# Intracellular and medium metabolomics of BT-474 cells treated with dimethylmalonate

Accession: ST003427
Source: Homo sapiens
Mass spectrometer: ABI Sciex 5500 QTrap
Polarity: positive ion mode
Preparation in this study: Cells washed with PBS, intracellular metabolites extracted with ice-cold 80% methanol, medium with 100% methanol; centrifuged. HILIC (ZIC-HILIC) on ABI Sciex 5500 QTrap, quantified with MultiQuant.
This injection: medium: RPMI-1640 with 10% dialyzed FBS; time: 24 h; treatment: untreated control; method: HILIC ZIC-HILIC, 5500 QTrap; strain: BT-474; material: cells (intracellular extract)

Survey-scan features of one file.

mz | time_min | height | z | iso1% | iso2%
456.800 | 4.16 | 3.9e2 | - | - | -
86.096 | 4.41 | 6.3e6 | - | - | -
69.070 | 4.41 | 6.1e6 | - | - | -
456.800 | 4.61 | 2.6e2 | - | - | -
122.027 | 4.77 | 3.8e4 | - | - | -
122.027 | 5.99 | 9.7e4 | - | - | -
90.055 | 6.35 | 9.5e6 | - | - | -
76.039 | 6.92 | 2.8e6 | - | - | -
60.080 | 9.81 | 1.2e6 | - | - | -
